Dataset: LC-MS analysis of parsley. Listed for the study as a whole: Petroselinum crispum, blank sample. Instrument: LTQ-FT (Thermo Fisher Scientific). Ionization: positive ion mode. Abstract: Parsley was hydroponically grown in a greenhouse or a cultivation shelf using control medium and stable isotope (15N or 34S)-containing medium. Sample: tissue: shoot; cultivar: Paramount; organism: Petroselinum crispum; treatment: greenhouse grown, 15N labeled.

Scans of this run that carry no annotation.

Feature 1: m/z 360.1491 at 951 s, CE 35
mass  Relative intensity
127.013  3
145.047  3
162.852  8
178.887  1
180.012  5
198.022  6
276.199  5
276.856  3
288.790  26
316.262  3
324.270  52
324.975  100
341.351  39
343.062  41

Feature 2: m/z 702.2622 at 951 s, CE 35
mass  Relative intensity
413.116  30
464.128  100
512.122  21
568.426  47
596.021  21
640.207  42
669.334  21

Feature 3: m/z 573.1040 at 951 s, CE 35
mass  Relative intensity
255.017  4
261.169  5
273.035  3
290.989  4
321.040  23
330.987  3
332.743  4
334.914  3
350.655  10
363.070  3
380.966  35
382.804  6
391.233  8
393.146  10
397.079  14
398.701  9
411.070  9
415.082  3
439.101  19
537.258  15
555.111  100
557.020  4

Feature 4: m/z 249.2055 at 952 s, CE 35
mass  Relative intensity
86.946  25
100.858  7
114.931  38
116.980  11
127.045  3
133.134  3
134.948  4
136.996  2
150.987  18
158.863  4
160.957  3
172.914  100
174.974  9
176.927  3
188.979  4
193.020  2
202.914  18
205.118  7
207.010  4
212.934  2
221.108  5
231.090  50

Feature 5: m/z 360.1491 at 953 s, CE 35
mass  Relative intensity
126.998  4
144.963  2
162.967  5
179.987  4
198.157  4
252.170  2
258.849  4
264.078  1
288.933  19
306.835  11
315.343  2
322.809  1
324.201  27
324.991  100
341.385  33
342.258  28
342.888  69

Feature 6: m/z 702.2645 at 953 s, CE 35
mass  Relative intensity
511.103  16
535.817  100
549.813  28
554.415  48
621.194  21
631.038  11

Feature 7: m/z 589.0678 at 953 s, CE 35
mass  Relative intensity
216.784  1
276.861  12
288.892  2
302.920  1
306.894  23
318.984  5
336.867  8
342.871  1
360.745  1
366.853  26
373.000  2
390.990  9
396.996  24
409.018  56
427.028  100
528.999  1
545.156  1
571.008  4

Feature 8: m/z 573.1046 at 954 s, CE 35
mass  Relative intensity
221.164  3
261.226  5
277.005  5
290.707  5
297.156  4
307.053  4
320.859  13
337.083  6
350.992  7
359.166  3
381.103  44
384.815  3
392.968  13
397.123  8
411.124  13
436.920  3
439.198  11
469.416  10
493.258  4
511.052  5
536.935  12
555.157  100

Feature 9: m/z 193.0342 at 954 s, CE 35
mass  Relative intensity
87.030  2
94.990  2
111.087  2
117.005  2
119.073  2
120.880  2
129.021  11
133.057  1
135.138  2
136.968  3
138.894  7
147.033  100
148.051  2
149.026  2
151.000  2
156.924  75
163.152  2
164.002  2
164.847  16
174.867  86
175.961  2
184.065  2

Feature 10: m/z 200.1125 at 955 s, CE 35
mass  Relative intensity
74.979  2
80.975  4
82.006  10
83.975  5
97.028  8
100.123  5
108.072  4
110.987  2
114.022  3
115.999  3
122.072  5
123.046  2
127.918  4
152.108  2
163.928  9
165.199  5
169.014  3
169.966  6
172.003  7
181.951  100
183.017  79
191.136  24

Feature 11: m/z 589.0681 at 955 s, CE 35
mass  Relative intensity
276.996  11
288.922  2
306.993  22
318.978  5
336.901  8
366.962  27
373.066  2
390.998  12
396.940  31
408.977  63
426.995  100
455.111  1
544.969  2
571.057  8

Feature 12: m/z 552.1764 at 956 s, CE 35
mass  Relative intensity
256.263  26
278.900  29
283.164  25
284.307  45
313.083  86
343.248  17
356.215  38
362.079  22
371.168  13
372.231  23
378.249  22
389.870  22
405.276  25
408.146  17
421.832  52
435.335  49
463.236  18
491.066  23
504.175  30
533.322  45
534.258  98
535.107  100

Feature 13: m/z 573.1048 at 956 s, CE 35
mass  Relative intensity
276.988  4
286.986  5
291.226  7
350.944  6
367.121  6
375.180  10
379.138  3
380.937  58
393.133  15
397.081  6
399.174  4
411.115  8
427.077  7
438.925  22
466.984  5
468.892  4
474.956  3
485.278  4
486.037  2
529.587  4
537.117  7
555.129  100

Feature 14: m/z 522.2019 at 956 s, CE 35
mass  Relative intensity
191.075  9
233.080  10
269.235  9
283.353  21
284.180  21
288.844  8
313.295  30
324.265  20
324.881  89
342.987  15
346.072  8
351.172  17
363.888  9
406.696  9
424.000  15
427.126  28
450.745  30
486.507  58
487.263  9
493.495  18
504.079  100
504.970  34

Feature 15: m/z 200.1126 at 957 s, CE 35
mass  Relative intensity
70.069  3
83.065  8
87.073  3
87.993  6
94.885  4
97.895  7
108.006  3
108.931  3
110.916  3
111.865  4
115.903  8
129.934  7
141.079  3
144.100  6
154.037  4
159.020  4
164.152  9
170.081  6
172.183  7
181.883  100
182.981  99
191.090  4

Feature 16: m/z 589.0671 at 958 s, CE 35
mass  Relative intensity
276.921  11
288.975  2
295.015  1
302.977  1
307.006  20
318.983  6
336.944  11
343.106  2
347.096  2
348.770  1
366.922  19
372.871  2
382.114  1
390.946  12
396.988  24
408.988  56
413.203  1
427.045  100
545.129  1
570.812  6

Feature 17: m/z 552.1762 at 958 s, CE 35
mass  Relative intensity
209.171  8
227.176  9
256.217  22
268.205  24
278.781  11
286.775  15
312.781  19
315.828  20
325.176  9
336.892  9
340.948  15
344.355  24
370.802  30
371.741  35
372.978  25
407.978  25
421.494  15
455.139  15
505.848  15
506.485  72
534.060  35
535.212  100

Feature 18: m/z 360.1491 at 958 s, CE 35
mass  Relative intensity
163.049  8
181.139  14
199.071  16
227.061  8
231.049  34
247.023  10
257.207  8
258.095  8
271.052  23
273.256  9
277.030  12
290.036  25
301.117  12
306.997  13
307.937  21
317.158  11
323.936  21
324.906  100
325.858  96
340.140  11
343.144  79
343.922  100

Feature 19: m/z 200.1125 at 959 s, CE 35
mass  Relative intensity
68.935  6
71.042  4
83.102  6
83.987  8
85.015  4
96.890  4
102.100  4
111.021  6
114.030  6
117.898  4
127.033  5
128.072  4
141.011  4
154.119  8
157.109  6
159.000  7
170.086  11
172.077  20
176.895  8
181.972  93
183.050  100
191.055  23

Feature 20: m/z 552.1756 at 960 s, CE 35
mass  Relative intensity
221.243  16
246.778  11
253.177  14
278.730  13
282.923  18
302.149  17
311.289  19
314.680  8
327.088  15
355.074  35
357.715  100
369.986  43
371.134  20
372.251  11
418.257  56
419.453  24
492.548  10
505.913  38
534.039  81
535.313  62

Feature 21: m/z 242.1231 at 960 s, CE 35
mass  Relative intensity
84.994  4
128.078  9
143.994  2
145.110  3
154.062  6
172.111  4
174.874  2
177.048  9
183.061  22
188.984  14
190.911  3
196.101  18
197.131  8
200.209  4
201.122  5
205.030  3
206.044  5
206.831  10
214.093  9
220.929  3
223.916  100
225.006  62

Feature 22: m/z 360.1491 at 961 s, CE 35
mass  Relative intensity
180.933  7
199.008  16
212.892  4
217.268  5
231.121  9
244.984  7
271.193  20
281.086  4
289.132  7
290.064  18
301.020  8
307.302  5
308.175  4
315.068  6
317.070  24
324.867  71
325.850  86
329.030  4
333.227  5
340.955  4
342.804  99
343.831  100

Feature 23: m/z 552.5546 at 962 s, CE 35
mass  Relative intensity
199.148  14
220.101  13
221.037  16
286.344  18
360.175  8
361.113  16
370.128  9
371.098  9
371.984  27
385.438  9
392.143  8
417.853  15
419.787  11
421.871  9
435.029  9
454.777  11
456.211  19
507.565  13
516.432  9
534.161  15
535.165  100
537.508  11

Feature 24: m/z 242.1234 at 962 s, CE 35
mass  Relative intensity
84.037  3
84.973  3
95.003  2
97.096  2
121.090  2
128.993  3
142.160  2
153.118  2
168.157  3
169.978  2
177.070  1
178.158  1
182.986  13
188.815  6
196.075  18
197.160  17
200.890  2
207.143  4
214.088  3
221.155  4
223.991  100
225.003  22

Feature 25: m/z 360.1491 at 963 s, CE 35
mass  Relative intensity
162.973  13
180.891  17
199.104  16
231.020  10
257.200  7
258.774  7
271.221  14
277.060  8
289.255  13
290.043  14
299.062  8
301.140  8
307.218  14
308.016  12
314.837  7
323.876  15
324.898  86
325.943  100
329.134  8
342.305  29
343.030  99
343.993  83

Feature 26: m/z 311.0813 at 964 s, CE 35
mass  Relative intensity
119.086  2
144.940  2
162.979  26
180.990  100
235.054  18
247.118  1
275.099  3
282.999  4
293.013  14

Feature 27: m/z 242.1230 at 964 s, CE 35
mass  Relative intensity
83.886  2
84.869  4
95.980  2
128.033  8
129.092  4
144.065  2
145.135  3
151.086  3
154.148  8
170.102  4
182.961  21
188.856  15
196.101  23
197.064  20
197.950  3
200.162  4
204.990  3
214.033  6
221.016  2
223.271  11
223.965  100
225.021  42

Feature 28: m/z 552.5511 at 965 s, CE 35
mass  Relative intensity
243.217  16
252.245  18
270.778  22
314.274  27
360.047  60
369.097  21
371.336  24
375.903  27
382.015  21
392.273  15
406.948  24
417.930  53
436.915  16
453.398  20
455.817  53
493.155  23
507.509  46
509.095  37
517.406  39
534.321  74
535.142  100
536.468  21

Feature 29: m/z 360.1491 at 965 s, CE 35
mass  Relative intensity
162.936  4
164.037  10
181.229  8
197.998  4
199.011  17
231.148  8
240.911  5
270.951  12
276.967  3
294.258  6
301.133  5
307.837  9
315.075  11
317.144  15
317.870  5
324.688  76
325.832  94
329.081  7
332.890  3
342.664  100
343.357  21
343.994  75

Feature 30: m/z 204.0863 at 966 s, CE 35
mass  Relative intensity
83.965  4
84.930  16
95.992  10
99.106  3
109.117  3
113.986  47
125.982  56
127.040  14
138.043  18
144.026  25
145.023  54
148.063  4
156.043  21
158.090  5
162.115  13
163.021  9
168.029  100
171.929  8
181.053  10
186.009  88
187.196  14
194.948  3

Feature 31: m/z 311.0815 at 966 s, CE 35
mass  Relative intensity
119.060  2
144.936  2
163.053  22
180.958  100
235.055  17
275.115  3
283.133  3
293.183  11

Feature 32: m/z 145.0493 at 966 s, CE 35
mass  Relative intensity
84.973  2
98.911  24
126.910  100

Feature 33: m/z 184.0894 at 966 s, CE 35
mass  Relative intensity
70.099  3
80.912  2
85.908  7
88.066  2
94.905  1
104.954  3
105.862  2
109.989  2
111.990  5
137.988  9
141.937  10
142.824  31
148.047  45
152.990  2
155.971  1
165.936  100
174.791  10

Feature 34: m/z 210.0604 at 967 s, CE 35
mass  Relative intensity
174.888  5
192.836  100

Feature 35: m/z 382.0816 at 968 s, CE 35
mass  Relative intensity
171.864  8
200.955  21
202.079  31
215.825  12
219.046  23
220.038  13
231.858  9
234.165  10
248.162  8
252.040  26
276.091  35
292.078  59
320.009  53
321.312  7
335.865  22
337.196  21
338.032  53
345.685  37
353.143  7
354.339  8
363.202  27
364.015  100

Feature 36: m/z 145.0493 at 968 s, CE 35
mass  Relative intensity
84.924  2
98.938  25
126.874  100

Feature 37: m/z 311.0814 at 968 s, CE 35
mass  Relative intensity
117.002  1
119.037  2
144.948  2
163.013  24
180.061  2
180.980  100
234.958  17
247.004  1
264.941  2
275.047  3
283.053  4
293.013  16

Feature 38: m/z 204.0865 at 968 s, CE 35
mass  Relative intensity
82.985  5
84.985  17
95.929  14
98.075  5
108.986  6
113.928  76
126.049  58
126.889  11
137.983  27
144.187  29
145.023  67
147.067  9
150.096  9
156.011  31
161.997  11
163.013  15
167.972  100
171.987  5
176.027  7
183.194  6
186.058  84
187.105  30

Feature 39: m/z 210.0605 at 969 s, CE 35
mass  Relative intensity
174.901  5
192.971  100

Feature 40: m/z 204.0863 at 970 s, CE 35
mass  Relative intensity
59.952  85
84.955  18
95.904  22
97.009  6
98.078  7
113.928  67
125.929  56
127.025  11
138.021  22
144.015  35
145.013  69
147.149  5
150.075  5
156.074  27
162.004  18
163.071  15
168.003  100
176.183  8
181.144  9
186.045  98
187.019  29
195.158  6

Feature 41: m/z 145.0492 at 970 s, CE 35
mass  Relative intensity
84.928  2
98.895  23
126.887  100

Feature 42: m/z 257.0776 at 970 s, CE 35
mass  Relative intensity
124.906  100
213.040  2
229.113  2
239.152  4

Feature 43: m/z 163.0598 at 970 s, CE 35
mass  Relative intensity
61.033  2
74.905  1
88.952  3
99.020  2
100.954  2
102.945  5
106.978  11
108.988  1
114.897  2
116.969  100
119.092  2
120.934  8
127.013  6
130.987  6
134.986  21
145.006  58

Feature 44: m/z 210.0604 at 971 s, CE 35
mass  Relative intensity
174.978  6
192.833  100

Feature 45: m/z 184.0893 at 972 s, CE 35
mass  Relative intensity
86.052  3
89.931  1
95.868  2
105.079  2
105.864  3
112.086  3
122.117  2
123.974  4
126.045  2
127.906  2
129.997  4
139.155  2
140.057  10
141.946  8
143.011  18
148.094  34
156.037  3
160.131  5
165.870  100
166.793  4
169.205  5
175.067  7

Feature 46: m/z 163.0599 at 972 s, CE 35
mass  Relative intensity
74.970  1
84.931  2
88.974  2
99.089  1
102.953  5
106.966  13
114.958  2
116.982  100
119.033  5
120.861  9
127.057  4
130.930  5
133.101  2
134.977  23
144.986  51

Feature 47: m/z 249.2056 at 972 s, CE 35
mass  Relative intensity
87.003  26
115.050  30
116.852  17
134.904  4
150.997  29
154.025  2
160.906  4
169.190  3
172.873  100
175.013  8
177.013  4
186.909  2
189.029  3
193.123  4
203.030  7
205.079  4
206.843  3
212.931  2
219.046  2
220.990  5
231.109  51
234.220  2

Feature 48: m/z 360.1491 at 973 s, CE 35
mass  Relative intensity
127.009  3
144.933  5
163.036  7
180.042  3
197.988  3
254.055  2
275.901  2
276.814  4
288.908  22
298.878  3
306.688  15
322.136  1
324.071  18
324.891  100
341.320  41
342.177  14
342.941  77

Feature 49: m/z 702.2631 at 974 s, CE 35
mass  Relative intensity
281.284  53
337.238  41
353.873  53
535.913  100
610.427  93
683.898  33

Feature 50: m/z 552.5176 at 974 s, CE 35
mass  Relative intensity
205.085  20
257.159  7
268.143  18
286.290  19
293.235  8
313.377  7
316.127  15
320.671  9
330.332  15
371.052  29
373.132  10
387.111  10
389.684  6
391.212  7
454.211  16
461.231  25
485.110  35
492.105  11
516.018  8
534.063  30
535.318  100
536.258  12

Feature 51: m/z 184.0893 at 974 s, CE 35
mass  Relative intensity
69.890  3
86.096  5
89.048  1
101.968  3
105.954  5
108.141  1
122.836  2
123.859  2
124.871  1
129.914  12
138.953  1
139.905  6
142.937  12
148.089  36
152.085  5
152.954  3
156.008  5
166.015  100
167.125  6
174.899  2

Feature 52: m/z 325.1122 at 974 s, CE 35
mass  Relative intensity
195.119  1
212.096  3
268.183  100
269.255  16
307.207  3

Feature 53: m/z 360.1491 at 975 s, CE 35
mass  Relative intensity
126.957  3
155.157  1
162.868  6
180.111  5
180.887  2
198.075  6
258.811  8
272.081  1
277.055  3
289.278  4
306.755  16
313.759  2
324.783  100
341.386  34
342.263  20
342.949  65

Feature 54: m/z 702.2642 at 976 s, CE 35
mass  Relative intensity
218.024  32
451.045  42
465.455  84
513.311  28
536.124  100
618.113  22

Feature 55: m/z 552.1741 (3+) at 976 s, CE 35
mass  Relative intensity
259.987  24
283.214  25
286.319  36
296.283  54
311.644  21
337.061  15
370.240  66
372.079  50
377.857  23
414.988  22
422.152  36
445.025  17
448.377  17
460.073  22
473.273  34
485.153  16
506.895  47
509.504  15
515.932  27
524.780  26
534.522  100
535.188  97

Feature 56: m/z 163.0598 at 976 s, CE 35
mass  Relative intensity
61.012  2
84.990  2
88.971  4
90.936  3
96.979  1
100.999  3
102.975  3
106.937  10
115.045  2
116.911  100
118.958  4
121.045  10
126.904  7
130.937  6
134.946  14
145.023  55

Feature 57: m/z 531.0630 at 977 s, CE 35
mass  Relative intensity
249.019  5
261.044  1
277.022  21
278.831  3
280.263  1
289.071  4
306.947  29
309.004  6
324.810  1
336.888  19
338.675  2
351.051  8
366.722  3
368.995  21
396.919  100
413.039  2
485.123  2
513.137  4

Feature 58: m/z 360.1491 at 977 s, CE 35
mass  Relative intensity
106.077  2
127.051  5
144.844  5
162.961  10
179.882  5
197.168  1
198.128  7
258.988  6
270.706  2
272.018  2
276.099  4
276.934  2
289.121  10
297.356  3
298.216  2
301.130  2
306.833  16
324.126  28
324.992  100
341.366  56
342.330  35
342.979  70

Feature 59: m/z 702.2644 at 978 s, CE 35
mass  Relative intensity
273.056  100
429.237  81
487.073  26
535.007  24
536.364  72
554.256  47
642.340  21
683.400  34

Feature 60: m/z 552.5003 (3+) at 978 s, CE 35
mass  Relative intensity
221.205  19
240.107  15
255.816  21
268.444  19
283.395  25
286.374  51
296.438  30
313.281  16
327.236  20
357.899  42
359.960  18
363.280  14
371.046  100
399.958  52
403.799  36
416.981  48
454.203  27
506.156  14
516.714  24
524.316  21
535.180  31
658.506  33

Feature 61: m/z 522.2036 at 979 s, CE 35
mass  Relative intensity
163.002  9
191.071  7
209.172  8
269.131  9
288.966  7
302.160  12
312.679  11
324.907  72
337.967  5
342.922  91
361.147  10
369.763  14
424.210  38
478.164  7
485.370  12
486.740  85
504.114  100
504.945  83
505.610  11

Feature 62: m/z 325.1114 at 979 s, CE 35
mass  Relative intensity
195.167  1
212.117  3
268.192  100
269.152  20
307.183  2

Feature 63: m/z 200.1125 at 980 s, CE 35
mass  Relative intensity
70.049  2
70.891  2
71.938  8
76.022  2
82.895  10
84.080  6
96.913  5
101.854  10
112.125  3
134.060  2
139.919  3
142.042  3
144.109  3
152.025  3
158.869  6
161.090  3
164.114  5
171.017  7
172.080  5
181.920  83
182.901  100
191.211  6
